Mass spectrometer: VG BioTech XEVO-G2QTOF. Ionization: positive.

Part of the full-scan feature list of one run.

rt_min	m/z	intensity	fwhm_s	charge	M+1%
0.81	206.887	8.9e2	2	-	-
0.81	124.923	1.4e2	3	-	-
0.82	122.924	1.6e3	3	-	-
0.86	84.044	1.9e3	2	-	-
0.87	130.049	2.1e3	2	1	11
0.98	381.081	5.9e2	3	-	-
1.19	72.080	9.0e1	1	-	-
1.28	132.132	1.1e2	3	-	-
1.28	132.137	2.6e2	2	-	-
1.38	84.043	8.6e1	3	-	-
1.42	84.047	6.9e1	2	-	-
1.49	84.041	4.8e1	2	-	-
1.52	130.052	7.9e1	6	-	-
1.58	84.044	1.3e2	5	-	-
1.59	130.045	7.2e1	3	-	-
1.62	130.050	9.0e1	1	-	-
1.88	86.096	5.0e2	6	-	-
1.94	202.179	2.6e2	1	-	-
2.20	115.086	1.5e2	2	-	-
2.21	115.089	1.9e2	2	-	-
2.21	107.053	1.0e2	1	-	-
2.21	79.053	6.7e1	3	-	-
2.21	192.098	2.5e1	3	-	-
2.21	114.093	2.1e1	1	-	-
2.22	251.139	4.9e3	3	1	17
2.22	145.028	1.2e3	4	-	-
2.22	89.107	1.1e3	4	1	8
2.22	89.038	3.9e2	3	-	-
2.22	163.038	4.3e3	4	1	14
2.22	135.044	1.0e3	4	-	-
2.22	234.114	9.6e2	3	-	-
2.22	72.081	5.6e2	4	-	-
2.22	77.037	5.2e1	1	-	-
2.23	117.033	6.7e2	4	1	10
2.23	79.057	3.4e1	4	-	-
2.23	164.040	4.7e2	2	-	-
2.23	107.048	8.7e1	3	-	-
2.25	249.118	2.2e1	3	-	-
2.26	89.040	1.6e2	2	-	-
2.26	118.034	5.2e1	2	-	-
2.35	278.610	1.2e2	2	-	-
2.36	130.048	1.0e2	2	-	-
2.36	76.040	4.4e1	3	-	-
2.44	163.038	1.3e4	4	1	12
2.44	251.139	1.2e4	4	1	16
2.44	234.112	3.0e3	4	1	20
2.44	145.028	3.0e3	4	1	10
2.44	89.107	2.6e3	3	1	6
2.44	117.033	2.4e3	4	1	6
2.44	135.044	2.4e3	4	1	5
2.44	72.081	1.2e3	3	-	-
2.44	89.039	7.1e2	4	1	9
2.44	107.049	3.4e2	3	-	-
2.44	79.054	1.0e2	4	-	-
2.45	115.083	1.0e2	5	-	-
2.45	134.032	5.2e1	4	-	-
2.46	118.034	6.2e1	4	-	-
2.46	115.089	1.4e2	5	-	-
2.48	252.143	3.6e2	1	-	-
2.48	249.125	1.1e2	2	-	-
2.49	250.122	8.0e1	2	-	-
2.49	164.037	8.0e1	2	-	-
2.52	235.145	7.5e2	2	-	-
2.62	135.044	8.3e1	4	-	-
2.69	145.029	4.7e2	4	-	-
2.81	146.059	3.0e2	4	-	-
2.81	115.055	5.5e1	4	-	-
2.89	265.153	9.1e2	4	-	-
2.89	145.028	6.6e2	3	-	-
2.89	149.060	9.0e1	2	-	-
2.89	265.155	1.0e3	3	-	-
2.90	177.054	1.3e3	3	-	-
2.90	117.034	3.5e2	2	-	-
2.90	89.108	1.1e2	4	-	-
2.91	248.129	1.9e2	3	-	-
3.08	89.039	1.1e3	5	1	10
3.08	107.048	1.8e2	4	-	-
3.09	163.038	5.0e3	4	1	9
3.09	145.028	1.9e3	4	1	12
3.09	135.043	1.5e3	4	1	16
3.09	117.033	1.5e3	4	1	10
3.12	136.044	7.7e1	5	-	-
3.12	79.055	5.9e1	5	-	-
3.30	472.242	4.9e2	1	-	-
3.33	163.035	9.5e1	4	-	-
3.40	163.038	1.5e3	4	1	11
3.40	145.028	5.4e2	4	-	-
3.40	135.045	3.5e2	3	-	-
3.42	117.032	3.3e2	6	-	-
3.42	89.039	2.9e2	2	-	-
3.42	135.041	2.7e2	3	-	-
3.48	91.054	2.8e1	4	-	-
3.53	87.098	6.4e1	3	-	-
3.54	235.180	1.3e3	3	1	18
3.55	86.096	9.5e2	3	-	-
3.56	236.178	1.0e2	2	-	-
3.67	666.217	2.3e2	1	-	-
3.68	648.230	4.5e1	3	-	-
3.71	131.049	3.7e2	2	-	-
3.71	202.124	1.6e2	4	-	-
